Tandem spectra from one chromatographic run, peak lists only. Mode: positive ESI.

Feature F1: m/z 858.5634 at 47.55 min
idx	peak_mz	rel. int.
1	184.051	449
2	282.945	237
3	490.280	122
4	506.332	123
5	576.573	344
6	597.537	86
7	598.559	962
8	601.624	143
9	602.432	111
10	631.444	135
11	634.443	83
12	659.498	179
13	697.680	287
14	755.531	121
15	760.414	120
16	771.484	226
17	776.633	100
18	798.343	118
19	799.679	1000
20	822.529	91
21	840.617	674
22	841.516	170

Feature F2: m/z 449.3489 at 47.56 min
idx	peak_mz	rel. int.
1	141.076	461
2	142.077	365
3	143.090	121
4	149.076	29
5	289.056	376
6	290.122	701
7	291.062	1000
8	307.192	48
9	308.098	190
10	309.213	199
11	389.238	55
12	393.154	57
13	413.388	58
14	431.300	138
15	432.251	37
16	433.206	30

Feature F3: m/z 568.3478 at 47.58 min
idx	peak_mz	rel. int.
1	310.225	26
2	312.320	23
3	367.384	21
4	414.206	24
5	426.382	25
6	427.459	173
7	428.248	74
8	492.407	27
9	494.691	26
10	496.817	52
11	506.522	24
12	507.686	36
13	508.388	68
14	510.405	66
15	523.575	22
16	550.446	1000
17	551.398	775
18	552.016	36
19	560.052	97

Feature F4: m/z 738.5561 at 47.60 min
idx	peak_mz	rel. int.
1	184.009	1000
2	265.203	26
3	321.317	33
4	340.273	35
5	450.027	30
6	474.676	47
7	504.387	30
8	579.338	31
9	601.569	24
10	602.569	36
11	603.612	50
12	617.238	36
13	633.000	27
14	640.548	30
15	657.269	27
16	665.481	29
17	678.745	41
18	679.449	61
19	680.536	67
20	681.365	74
21	682.560	40
22	720.593	72

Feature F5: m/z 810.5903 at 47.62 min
idx	peak_mz	rel. int.
1	184.108	382
2	208.062	28
3	426.307	29
4	460.308	34
5	471.358	22
6	542.341	26
7	592.353	23
8	625.668	146
9	627.577	86
10	669.713	144
11	712.534	28
12	723.588	60
13	725.659	78
14	751.569	483
15	792.633	1000
16	793.665	167
17	801.675	25

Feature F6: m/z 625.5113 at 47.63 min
idx	peak_mz	rel. int.
1	91.053	594
2	93.069	427
3	95.084	946
4	97.064	152
5	97.100	259
6	105.069	557
7	107.084	361
8	109.100	572
9	117.068	304
10	119.084	685
11	121.100	504
12	123.115	253
13	131.084	435
14	133.099	439
15	135.115	293
16	137.131	138
17	145.099	204
18	147.115	236
19	203.176	305
20	339.285	660
21	341.301	581
22	625.509	1000

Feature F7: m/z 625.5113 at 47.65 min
idx	peak_mz	rel. int.
1	141.071	42
2	159.135	40
3	169.177	28
4	171.085	23
5	173.180	30
6	185.175	44
7	201.213	36
8	203.214	45
9	227.245	25
10	233.194	26
11	239.257	25
12	255.307	37
13	267.274	68
14	269.285	49
15	285.251	27
16	295.308	25
17	313.279	131
18	339.326	1000
19	341.273	706
20	343.287	48
21	351.286	21
22	361.289	117

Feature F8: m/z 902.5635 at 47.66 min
idx	peak_mz	rel. int.
1	328.310	105
2	335.340	113
3	404.262	92
4	534.535	116
5	578.605	108
6	603.629	127
7	612.506	202
8	642.578	121
9	653.350	246
10	717.768	104
11	733.533	94
12	743.544	151
13	766.969	148
14	817.661	1000
15	840.916	435
16	842.697	268
17	843.714	526
18	870.630	188
19	872.518	228
20	874.089	171
21	883.781	225
22	884.975	500

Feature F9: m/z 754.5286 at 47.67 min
idx	peak_mz	rel. int.
1	183.981	1000
2	571.517	31
3	648.041	49
4	694.694	29
5	695.534	141
6	719.591	24
7	736.835	42

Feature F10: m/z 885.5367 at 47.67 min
idx	peak_mz	rel. int.
1	95.085	38
2	97.972	25
3	184.071	940
4	185.074	100
5	221.061	29
6	267.208	33
7	275.220	23
8	283.015	1000
9	284.019	292
10	285.019	197
11	285.217	61
12	313.270	75
13	341.244	70
14	341.302	44
15	369.272	59
16	415.750	26
17	540.471	29
18	602.508	53
19	603.517	135
20	625.506	129
21	664.473	28

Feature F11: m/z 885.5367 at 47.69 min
idx	peak_mz	rel. int.
1	184.015	38
2	282.975	371
3	283.944	156
4	285.052	72
5	313.322	55
6	341.323	37
7	488.726	29
8	555.519	28
9	561.271	28
10	601.561	44
11	603.631	134
12	623.676	96
13	624.572	263
14	625.638	1000
15	626.640	31
16	643.745	30
17	652.522	29
18	723.677	108
19	826.645	36
20	827.757	35
21	829.707	40
22	867.490	216

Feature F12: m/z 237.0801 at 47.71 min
idx	peak_mz	rel. int.
1	116.967	1000
2	134.977	101
3	152.987	25
4	195.033	748

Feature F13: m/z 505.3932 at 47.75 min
idx	peak_mz	rel. int.
1	199.022	72
2	207.047	99
3	223.167	84
4	225.263	86
5	273.161	96
6	277.121	114
7	329.041	110
8	355.249	91
9	373.225	104
10	374.808	194
11	376.216	135
12	393.310	156
13	429.455	177
14	443.482	128
15	460.562	371
16	467.304	101
17	469.725	141
18	473.563	313
19	487.495	1000
20	488.367	514
21	489.061	99
22	496.955	281

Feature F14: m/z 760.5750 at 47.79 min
idx	peak_mz	rel. int.
1	184.022	330
2	575.553	1000
3	619.593	56
4	701.492	109
5	742.634	61

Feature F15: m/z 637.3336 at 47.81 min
idx	peak_mz	rel. int.
1	179.044	12
2	184.071	158
3	185.074	19
4	255.075	14
5	281.126	32
6	297.120	11
7	311.137	64
8	337.019	12
9	337.188	34
10	347.171	15
11	353.183	11
12	367.198	91
13	375.107	48
14	385.209	26
15	393.082	27
16	429.213	18
17	431.169	301
18	525.172	64
19	541.338	25
20	581.233	162
21	605.307	44
22	637.333	1000

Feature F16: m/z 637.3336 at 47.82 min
idx	peak_mz	rel. int.
1	207.110	24
2	270.146	21
3	375.230	59
4	381.291	38
5	385.361	26
6	431.234	211
7	446.492	28
8	549.425	22
9	581.318	1000
10	605.496	55

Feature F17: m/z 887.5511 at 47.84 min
idx	peak_mz	rel. int.
1	162.937	29
2	184.070	1000
3	185.074	80
4	253.160	31
5	286.987	37
6	345.276	65
7	420.714	36
8	483.402	34
9	553.493	40
10	571.483	41
11	601.644	29
12	627.523	287
13	695.383	29
14	793.664	28

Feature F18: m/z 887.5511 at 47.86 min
idx	peak_mz	rel. int.
1	184.010	97
2	255.045	54
3	283.011	30
4	313.365	34
5	447.424	49
6	545.265	36
7	603.221	31
8	627.610	1000
9	629.240	60
10	681.113	34
11	702.724	53
12	766.344	43
13	789.479	35
14	802.656	40
15	807.804	53
16	827.645	108
17	828.806	42
18	831.460	37
19	834.445	37
20	857.448	35
21	868.679	34
22	869.741	233

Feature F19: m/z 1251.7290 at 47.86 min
idx	peak_mz	rel. int.
1	388.117	13
2	389.122	5
3	884.596	38
4	885.598	102
5	886.600	93
6	1046.651	6
7	1047.651	35
8	1048.651	44
9	1251.728	1000

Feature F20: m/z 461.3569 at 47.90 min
idx	peak_mz	rel. int.
1	141.175	376
2	155.056	277
3	226.113	166
4	282.263	146
5	289.149	996
6	302.104	164
7	303.272	387
8	304.183	196
9	307.057	1000
10	321.220	687
11	333.398	198
12	371.193	284
13	373.152	218
14	391.262	137
15	401.453	687
16	405.278	562
17	417.098	142
18	419.434	151
19	430.282	203
20	431.971	275
21	443.386	689
22	444.217	359

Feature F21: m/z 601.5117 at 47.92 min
idx	peak_mz	rel. int.
1	91.053	96
2	93.069	235
3	95.084	702
4	97.100	220
5	105.069	76
6	107.084	237
7	109.100	442
8	111.116	78
9	119.084	98
10	121.100	461
11	123.115	260
12	133.099	121
13	135.115	323
14	137.130	105
15	147.115	75
16	149.130	148
17	161.130	74
18	163.146	108
19	263.233	84
20	265.249	98
21	313.269	421
22	601.510	1000

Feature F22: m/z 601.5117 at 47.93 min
idx	peak_mz	rel. int.
1	159.081	24
2	163.186	25
3	165.109	28
4	175.164	51
5	201.132	36
6	239.192	55
7	245.209	31
8	247.154	42
9	261.127	29
10	263.212	115
11	265.250	133
12	271.204	58
13	311.255	47
14	313.235	1000
15	319.282	101
16	321.311	91
17	337.368	88
18	339.364	224
19	345.313	166
20	527.578	63
21	545.476	43
22	583.640	54

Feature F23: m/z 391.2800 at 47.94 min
idx	peak_mz	rel. int.
1	89.081	63
2	95.104	48
3	109.028	51
4	149.039	202
5	167.101	82
6	189.188	108
7	251.140	97
8	261.198	54
9	265.061	54
10	267.190	76
11	272.289	52
12	273.216	89
13	277.301	75
14	279.182	409
15	315.285	42
16	321.223	149
17	325.240	74
18	333.264	42
19	335.305	90
20	373.394	1000
21	374.802	72

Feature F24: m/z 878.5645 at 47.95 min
idx	peak_mz	rel. int.
1	183.887	74
2	365.115	73
3	402.425	86
4	596.275	103
5	604.638	83
6	618.599	68
7	653.705	84
8	660.456	77
9	679.418	76
10	690.301	95
11	700.460	92
12	705.457	67
13	760.876	88
14	775.794	68
15	791.525	445
16	793.668	224
17	794.380	76
18	802.577	82
19	819.744	1000
20	834.590	75
21	860.651	292
22	861.688	125

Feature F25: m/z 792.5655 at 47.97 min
idx	peak_mz	rel. int.
1	184.064	1000
2	186.181	100
3	367.203	128
4	370.270	69
5	383.240	83
6	462.297	75
7	607.686	139
8	623.133	72
9	651.683	426
10	693.298	69
11	694.557	205
12	704.339	148
13	706.510	69
14	732.790	206
15	733.589	610
16	734.683	196
17	749.662	75
18	753.040	98
19	760.763	119
20	774.726	366
21	775.628	74
22	792.558	797

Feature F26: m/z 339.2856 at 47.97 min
idx	peak_mz	rel. int.
1	93.069	280
2	95.084	961
3	97.064	145
4	97.100	684
5	107.084	304
6	109.100	614
7	111.079	115
8	111.115	223
9	121.100	717
10	123.115	217
11	125.095	100
12	135.115	573
13	137.131	59
14	139.110	118
15	149.130	266
16	151.146	60
17	153.125	70
18	163.146	110
19	177.161	66
20	247.239	83
21	265.249	92
22	339.285	1000

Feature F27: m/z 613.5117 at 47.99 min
idx	peak_mz	rel. int.
1	91.053	196
2	93.069	134
3	95.084	338
4	97.100	113
5	105.069	168
6	107.084	64
7	109.100	197
8	117.068	91
9	119.084	251
10	121.100	108
11	123.115	130
12	131.084	88
13	133.100	195
14	147.115	81
15	161.130	65
16	171.115	61
17	203.177	197
18	253.250	57
19	269.222	68
20	327.285	1000
21	381.295	99
22	613.509	363

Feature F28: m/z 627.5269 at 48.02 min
idx	peak_mz	rel. int.
1	91.053	142
2	93.069	428
3	95.084	609
4	97.100	230
5	105.068	110
6	107.084	377
7	109.100	402
8	111.115	102
9	119.084	89
10	121.100	521
11	123.115	153
12	131.084	96
13	133.099	80
14	135.115	360
15	137.131	67
16	149.130	196
17	163.146	309
18	177.161	70
19	247.239	106
20	265.249	241
21	289.248	89
22	627.525	1000

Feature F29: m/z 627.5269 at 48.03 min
idx	peak_mz	rel. int.
1	145.064	54
2	159.082	84
3	161.089	50
4	163.159	113
5	173.058	75
6	175.227	49
7	201.137	92
8	203.192	60
9	247.221	104
10	265.181	410
11	271.299	133
12	275.198	48
13	289.209	234
14	321.285	120
15	327.192	80
16	339.277	204
17	341.386	63
18	345.212	1000
19	361.255	53
20	535.556	62
21	553.489	170
22	571.590	72

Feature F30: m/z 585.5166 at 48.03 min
idx	peak_mz	rel. int.
1	91.053	647
2	93.069	432
3	95.085	580
4	97.100	296
5	105.068	299
6	107.084	318
7	109.100	328
8	117.069	252
9	119.084	551
10	121.100	371
11	131.084	317
12	133.100	384
13	145.100	166
14	147.115	234
15	157.100	183
16	161.130	170
17	171.115	232
18	175.145	173
19	203.176	387
20	269.222	377
21	287.233	413
22	585.523	1000

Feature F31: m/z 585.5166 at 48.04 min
idx	peak_mz	rel. int.
1	131.092	63
2	157.053	65
3	171.065	99
4	185.032	75
5	187.047	73
6	199.144	58
7	201.150	84
8	203.089	259
9	213.134	53
10	225.163	96
11	241.098	72
12	263.205	53
13	269.166	1000
14	271.268	123
15	281.164	214
16	287.232	216
17	299.301	113
18	343.234	80
19	345.252	65
20	353.338	146
21	567.338	71
22	568.410	53

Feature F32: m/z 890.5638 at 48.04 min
idx	peak_mz	rel. int.
1	100.854	31
2	128.117	34
3	174.075	32
4	184.071	147
5	209.137	30
6	286.986	1000
7	287.990	140
8	289.890	32
9	355.657	36
10	435.866	32
11	517.374	32
12	525.778	34
13	537.782	36
14	672.219	36
15	728.457	43
16	734.362	30
17	800.591	28
18	803.558	34

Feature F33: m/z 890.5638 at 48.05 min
idx	peak_mz	rel. int.
1	268.909	60
2	286.909	1000
3	287.993	169
4	306.325	58
5	501.235	80
6	548.392	69
7	585.294	59
8	592.419	126
9	609.371	99
10	626.647	91
11	631.550	89
12	647.617	72
13	648.720	106
14	672.439	108
15	769.799	75
16	803.489	114
17	832.522	82
18	833.410	65
19	835.592	73
20	872.591	269
21	873.692	121
22	881.037	125

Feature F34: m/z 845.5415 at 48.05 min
idx	peak_mz	rel. int.
1	120.965	236
2	124.036	54
3	135.116	45
4	176.991	49
5	184.071	1000
6	185.074	46
7	195.001	75
8	222.011	889
9	264.265	206
10	265.269	259
11	266.275	89
12	341.303	71
13	342.308	48
14	410.104	67
15	459.241	72
16	460.239	57
17	505.218	54
18	506.217	46
19	507.243	85
20	508.241	97
21	628.278	89
22	647.493	167

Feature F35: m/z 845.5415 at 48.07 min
idx	peak_mz	rel. int.
1	184.052	49
2	222.011	159
3	283.174	50
4	460.043	100
5	490.131	77
6	505.572	137
7	506.373	91
8	507.319	152
9	508.392	50
10	522.582	76
11	585.715	161
12	586.539	1000
13	625.688	68
14	628.280	73
15	647.612	136
16	661.696	501
17	726.587	47
18	745.550	140
19	787.731	166
20	802.865	62
21	828.687	457
22	829.506	99

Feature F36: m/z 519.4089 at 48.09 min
idx	peak_mz	rel. int.
1	191.190	114
2	255.091	87
3	265.032	86
4	276.250	89
5	281.224	86
6	284.339	192
7	412.310	136
8	413.303	177
9	415.297	131
10	428.261	93
11	442.349	147
12	445.292	193
13	459.307	500
14	461.884	127
15	474.496	141
16	478.428	101
17	483.423	288
18	487.372	91
19	501.495	1000
20	502.394	314
21	504.361	581
22	510.500	334

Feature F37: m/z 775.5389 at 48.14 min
idx	peak_mz	rel. int.
1	184.021	1000
2	184.984	357
3	290.789	67
4	295.240	51
5	309.372	50
6	463.171	67
7	577.419	103
8	580.511	93
9	587.673	121
10	626.454	48
11	643.399	102
12	698.510	55
13	715.669	155
14	716.701	47
15	717.444	56
16	730.648	91
17	733.471	57
18	754.060	49
19	757.576	479
20	758.817	71
21	759.647	83
22	768.273	49

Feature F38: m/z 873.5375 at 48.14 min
idx	peak_mz	rel. int.
1	94.130	28
2	124.997	46
3	132.047	31
4	179.845	34
5	184.071	1000
6	185.074	84
7	202.884	28
8	220.946	29
9	223.158	31
10	225.218	31
11	241.820	32
12	256.032	31
13	283.015	161
14	285.021	46
15	305.248	41
16	321.346	30
17	327.283	107
18	543.901	31
19	568.834	35
20	700.705	31
21	816.335	27
22	825.062	34

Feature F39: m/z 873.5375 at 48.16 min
idx	peak_mz	rel. int.
1	184.030	174
2	271.174	46
3	285.219	50
4	343.298	98
5	509.353	48
6	511.464	66
7	542.388	61
8	575.597	49
9	593.447	40
10	603.496	99
11	612.867	76
12	613.707	1000
13	631.974	42
14	639.342	40
15	688.716	336
16	774.616	61
17	810.863	59
18	813.902	115
19	816.161	53
20	829.536	92
21	855.629	645
22	856.745	123

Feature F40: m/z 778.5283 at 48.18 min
idx	peak_mz	rel. int.
1	184.070	1000
2	496.389	54
3	518.320	25
4	594.346	20
5	689.318	29
6	716.737	26
7	718.572	28
8	719.706	61
9	752.186	25
10	760.687	170
11	761.658	48

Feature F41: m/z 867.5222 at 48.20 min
idx	peak_mz	rel. int.
1	282.950	445
2	401.212	20
3	585.530	1000
4	607.502	899
5	608.223	20
6	625.513	139

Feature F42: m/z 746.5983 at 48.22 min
idx	peak_mz	rel. int.
1	184.052	1000
2	225.288	115
3	364.236	72
4	405.203	118
5	421.375	70
6	433.223	55
7	434.373	56
8	505.999	129
9	530.398	38
10	585.308	425
11	586.555	114
12	623.479	139
13	655.744	33
14	683.896	116
15	686.529	251
16	688.654	107
17	691.558	52
18	700.806	193
19	702.727	145
20	728.286	496
21	728.957	210
22	729.646	68

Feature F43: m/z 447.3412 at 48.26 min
idx	peak_mz	rel. int.
1	85.102	80
2	99.072	70
3	141.100	488
4	149.010	75
5	289.084	1000
6	307.209	172

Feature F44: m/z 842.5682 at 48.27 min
idx	peak_mz	rel. int.
1	184.107	354
2	385.335	103
3	398.298	105
4	518.690	290
5	561.568	108
6	612.572	75
7	622.442	111
8	624.120	276
9	657.594	201
10	659.616	231
11	662.283	131
12	675.573	110
13	683.730	140
14	729.651	135
15	757.821	76
16	782.934	121
17	783.596	294
18	784.493	97
19	785.146	95
20	810.899	87
21	824.759	1000
22	825.566	91

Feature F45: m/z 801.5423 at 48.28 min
idx	peak_mz	rel. int.
1	184.102	415
2	219.184	435
3	255.158	116
4	269.104	160
5	279.939	69
6	349.277	96
7	382.190	155
8	460.844	264
9	473.446	96
10	525.382	63
11	588.425	188
12	624.641	121
13	625.784	71
14	661.592	124
15	689.439	159
16	742.716	82
17	743.675	132
18	744.425	196
19	755.369	114
20	767.543	203
21	783.686	1000
22	784.756	205

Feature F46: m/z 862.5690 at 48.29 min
idx	peak_mz	rel. int.
1	238.026	205
2	263.284	74
3	339.407	48
4	499.750	73
5	502.485	130
6	520.717	363
7	522.657	69
8	525.191	50
9	538.674	98
10	553.438	78
11	558.403	87
12	656.349	57
13	663.717	91
14	671.481	113
15	704.396	65
16	738.865	59
17	804.367	129
18	806.503	80
19	830.343	65
20	844.739	1000
21	845.536	173
22	846.540	177

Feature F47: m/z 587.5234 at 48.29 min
idx	peak_mz	rel. int.
1	91.053	46
2	95.084	48
3	109.100	37
4	119.084	38
5	121.100	53
6	178.190	31
7	203.177	47
8	204.180	56
9	269.223	51
10	270.226	97
11	272.862	31
12	287.233	171
13	288.236	232
14	289.239	120
15	326.791	30
16	365.225	32
17	433.890	29
18	472.870	40
19	503.463	34
20	587.522	1000

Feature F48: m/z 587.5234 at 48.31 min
idx	peak_mz	rel. int.
1	147.049	108
2	171.110	110
3	187.103	111
4	201.164	111
5	203.163	289
6	204.091	196
7	214.189	97
8	225.174	115
9	227.202	106
10	269.183	781
11	270.209	1000
12	271.260	478
13	272.287	116
14	281.232	240
15	282.185	301
16	283.267	104
17	287.253	179
18	288.185	380
19	300.316	128
20	344.336	96
21	569.493	112
22	570.453	108

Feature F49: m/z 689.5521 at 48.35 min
idx	peak_mz	rel. int.
1	184.083	321
2	265.017	172
3	271.279	300
4	449.266	66
5	524.083	168
6	553.887	133
7	554.929	210
8	586.512	280
9	615.810	1000
10	635.084	376
11	665.229	252
12	671.686	438
13	672.406	160

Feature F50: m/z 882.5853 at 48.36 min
idx	peak_mz	rel. int.
1	184.160	316
2	258.062	159
3	343.157	407
4	353.307	119
5	423.183	138
6	435.396	145
7	567.186	454
8	625.626	611
9	626.235	109
10	659.669	115
11	721.556	128
12	739.594	1000
13	745.436	118
14	781.617	169
15	820.821	205
16	821.660	124
17	822.693	163
18	823.685	184
19	824.510	220
20	863.837	129
21	864.646	305
22	873.710	135

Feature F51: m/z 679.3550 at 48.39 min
idx	peak_mz	rel. int.
1	152.106	44
2	184.059	1000
3	185.143	107
4	186.007	56
5	323.204	54
6	372.340	47
7	423.429	74
8	468.445	45
9	519.257	27
10	549.732	28
11	577.756	115
12	582.541	105
13	598.621	36
14	620.813	102
15	621.625	41
16	623.623	152
17	644.379	23
18	661.579	201

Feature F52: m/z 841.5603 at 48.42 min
idx	peak_mz	rel. int.
1	184.071	972
2	448.393	97
3	473.433	134
4	577.396	347
5	581.149	129
6	620.886	97
7	654.596	139
8	656.647	232
9	673.328	206
10	707.726	97
11	726.588	101
12	731.716	146
13	741.786	153
14	747.705	167
15	765.606	136
16	767.605	1000
17	781.677	419
18	782.942	173
19	785.479	136
20	823.571	688
21	824.596	112
22	832.600	108

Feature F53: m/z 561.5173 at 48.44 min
idx	peak_mz	rel. int.
1	141.081	182
2	155.134	177
3	191.153	98
4	225.219	391
5	237.127	131
6	249.193	92
7	263.218	279
8	273.247	105
9	281.323	1000
10	289.175	210
11	300.343	96
12	307.275	333
13	319.270	400
14	321.333	244
15	370.450	279
16	429.312	92
17	503.437	279
18	517.071	124
19	525.543	116
20	543.519	897
21	544.523	180
22	550.255	163

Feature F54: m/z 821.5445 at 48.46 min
idx	peak_mz	rel. int.
1	385.304	200
2	457.263	242
3	459.426	430
4	464.266	388
5	465.327	701
6	483.498	993
7	485.343	244
8	509.281	421
9	531.405	224
10	533.363	195
11	538.248	255
12	553.205	247
13	669.555	318
14	679.120	306
15	731.703	301
16	732.376	254
17	734.627	271
18	747.616	281
19	762.522	710
20	765.450	356
21	785.567	421
22	803.454	1000

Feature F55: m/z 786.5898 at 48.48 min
idx	peak_mz	rel. int.
1	184.017	1000
2	185.043	20
3	482.580	38
4	499.493	23
5	500.527	40
6	550.273	21
7	552.473	25
8	565.438	22
9	568.460	44
10	578.786	50
11	601.580	34
12	636.555	39
13	662.799	21
14	710.719	46
15	711.471	27
16	726.693	63
17	727.622	143
18	742.307	29
19	768.664	240
20	769.512	24

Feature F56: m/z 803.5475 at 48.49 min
idx	peak_mz	rel. int.
1	184.212	48
2	223.103	22
3	409.078	34
4	506.442	27
5	575.442	34
6	601.272	20
7	618.313	29
8	619.519	51
9	620.563	69
10	629.614	31
11	669.552	26
12	671.638	40
13	677.437	45
14	687.868	60
15	714.796	23
16	729.466	28
17	743.470	157
18	744.581	1000
19	745.335	26
20	759.370	74
21	771.555	25
22	773.481	22

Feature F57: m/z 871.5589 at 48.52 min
idx	peak_mz	rel. int.
1	92.037	45
2	123.117	47
3	126.033	49
4	135.114	58
5	151.005	43
6	184.071	608
7	187.146	46
8	225.950	57
9	253.140	45
10	283.015	1000
11	299.269	63
12	319.221	45
13	367.321	84
14	580.752	44
15	589.512	146
16	611.535	311
17	613.137	54
18	666.134	49
19	851.602	45

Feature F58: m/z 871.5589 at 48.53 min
idx	peak_mz	rel. int.
1	283.034	266
2	369.371	78
3	487.370	60
4	505.208	76
5	559.347	24
6	585.530	51
7	587.569	33
8	589.642	180
9	611.527	1000
10	612.276	27
11	627.693	26
12	709.539	38
13	811.843	33
14	853.102	30
15	853.832	94
16	857.378	33

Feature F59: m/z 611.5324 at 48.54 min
idx	peak_mz	rel. int.
1	91.053	86
2	93.069	134
3	95.084	278
4	97.100	1000
5	105.068	72
6	107.084	86
7	109.100	172
8	111.115	414
9	119.084	97
10	121.100	141
11	123.115	57
12	125.131	70
13	131.084	63
14	133.099	81
15	135.115	86
16	145.100	46
17	147.115	47
18	203.176	52
19	269.222	40
20	287.233	66
21	355.064	107
22	356.065	106

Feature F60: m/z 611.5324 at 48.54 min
idx	peak_mz	rel. int.
1	135.094	73
2	147.092	124
3	157.105	117
4	169.125	111
5	173.149	70
6	191.106	171
7	203.121	322
8	213.179	75
9	225.187	73
10	233.196	61
11	263.209	63
12	269.174	738
13	271.253	136
14	281.241	316
15	287.317	221
16	307.212	1000
17	379.367	112
18	387.347	77
19	421.294	69
20	447.360	62
21	461.342	73
22	593.624	178

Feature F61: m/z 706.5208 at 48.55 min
idx	peak_mz	rel. int.
1	124.998	24
2	184.071	1000
3	185.074	211
4	186.075	103

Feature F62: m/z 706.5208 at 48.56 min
idx	peak_mz	rel. int.
1	183.975	1000
2	185.035	301
3	186.047	148
4	366.405	32
5	437.276	53
6	451.370	25
7	480.381	24
8	482.343	195
9	483.281	60
10	519.473	57
11	533.452	57
12	543.041	37
13	558.784	40
14	613.389	21
15	677.213	39
16	689.639	53

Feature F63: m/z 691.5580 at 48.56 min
idx	peak_mz	rel. int.
1	184.071	1000
2	185.074	290
3	186.075	123

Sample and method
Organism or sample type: Homo sapiens
Acquired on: LTQ Orbitrap Velos
This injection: strain: Calu-3; material: cultured lung cells, lipid extract; time: 7 h; method: lipidomics LC-MS/MS, positive mode, C18 column, LTQ Orbitrap Velos; extract: MPLEx chloroform/methanol, organic phase (lipids); treatment: pandemic H1N1 influenza virus (Cal04)
Dataset: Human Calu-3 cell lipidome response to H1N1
